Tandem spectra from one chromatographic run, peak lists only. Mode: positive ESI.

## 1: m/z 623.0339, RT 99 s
Main peaks at m/z 393.9690, 475.9930, 477.9883, 540.0070, 558.0187, 623.0301.
Other peaks at m/z 269.9392, 287.9438, 289.9420, 290.9313, 329.9580, 331.9516, 351.9594, 353.9545, 373.9620, 395.9634, 413.9774, 415.9734, 455.9866, 457.9819, 541.0126, 559.0220.

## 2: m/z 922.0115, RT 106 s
Main peaks at m/z 922.0198.
Other peaks at m/z 235.0994, 264.1429, 640.4929, 677.9506, 769.5781, 790.0099.

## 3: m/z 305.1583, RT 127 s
Main peaks at m/z 105.0691, 119.0511, 126.0841, 139.0697, 149.0323, 152.9830, 174.1249, 175.0234, 185.0382, 214.0943, 260.0210, 303.2253.

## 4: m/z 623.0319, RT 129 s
Main peaks at m/z 393.9695, 477.9892, 540.0060, 558.0135, 623.0314.
Other peaks at m/z 287.9490, 289.9417, 290.9260, 329.9546, 331.9537, 351.9598, 353.9529, 373.9623, 395.9645, 413.9778, 415.9716, 416.9692, 455.9886, 457.9812, 475.9929, 478.9739, 541.0091.

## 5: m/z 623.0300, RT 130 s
Main peaks at m/z 393.9709, 477.9857, 540.0044, 558.0171, 623.0308.
Other peaks at m/z 125.9905, 269.9375, 289.9444, 290.9274, 329.9597, 331.9522, 351.9578, 353.9553, 395.9682, 413.9773, 415.9713, 455.9875, 457.9886, 475.9935, 478.9927, 541.0135, 559.0192.

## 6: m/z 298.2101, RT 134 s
Main peaks at m/z 226.1431.
Other peaks at m/z 108.0828, 133.0811, 134.0814, 135.0543, 137.0983, 148.9987, 152.0684, 163.1088, 169.1080, 184.1331, 191.0843, 198.1466, 206.1330, 223.1604, 225.1543, 227.1541, 237.2066, 249.0374, 253.1755, 296.1772, 298.2141.

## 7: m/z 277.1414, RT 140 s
Main peaks at m/z 217.1091, 259.1308, 260.1301.
Other peaks at m/z 105.0780, 108.0755, 120.0874, 121.0306, 148.9898, 149.0236, 153.0448, 176.0299, 187.0815, 191.0263, 191.0918, 193.0479, 209.1547, 215.0881, 217.0570, 218.0857, 231.1336, 259.0623, 260.0717.

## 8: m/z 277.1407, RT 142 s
Main peaks at m/z 217.1056, 259.1277, 260.1341.
Other peaks at m/z 149.0178, 155.0639, 161.1046, 164.1158, 167.0783, 175.0643, 175.0918, 177.0387, 178.1033, 179.0901, 189.0758, 192.0739, 192.1134, 204.0765, 206.0979, 216.0723, 218.1148, 219.0667, 277.1407.

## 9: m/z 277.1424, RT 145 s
Main peaks at m/z 217.1107, 218.1140, 259.1307.
Other peaks at m/z 108.0850, 149.0241, 175.0497, 175.0865, 184.0720, 189.0831, 192.0569, 192.1077, 200.0800, 202.0901, 216.0428, 216.9628, 232.1258, 233.0807, 233.1138, 244.1037, 260.1375, 275.0800, 275.1241.

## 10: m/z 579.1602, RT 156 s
Main peaks at m/z 301.0683.
Other peaks at m/z 104.1097, 142.1009, 152.0141, 152.0742, 174.0246, 187.1161, 226.0176, 240.1018, 268.0389, 276.1557, 298.0867, 299.1125, 299.1511, 300.0161, 300.1837, 302.0304, 302.0748, 303.0718, 311.1397, 313.1105, 323.1573.

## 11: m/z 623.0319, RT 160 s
Main peaks at m/z 393.9705, 475.9962, 477.9892, 540.0056, 558.0170, 623.0320.
Other peaks at m/z 269.9419, 287.9456, 289.9454, 290.9267, 329.9582, 331.9548, 333.9473, 351.9568, 395.9653, 413.9782, 415.9737, 455.9885, 457.9780, 478.9797, 541.0033, 559.0250.

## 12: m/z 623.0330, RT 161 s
Main peaks at m/z 393.9699, 475.9935, 477.9884, 540.0065, 558.0187, 623.0323.
Other peaks at m/z 269.9401, 289.9378, 290.9302, 311.9458, 329.9575, 331.9542, 351.9569, 353.9573, 373.9656, 395.9644, 413.9769, 415.9714, 455.9850, 457.9810, 478.9874, 541.0087.

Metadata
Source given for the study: animalia
Mass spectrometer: maXis
Preparation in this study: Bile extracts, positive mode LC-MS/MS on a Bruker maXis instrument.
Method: positive mode LC-MS/MS, maXis
Material: bile
Title: Bile Extracts from over 1600 animals Positive mode
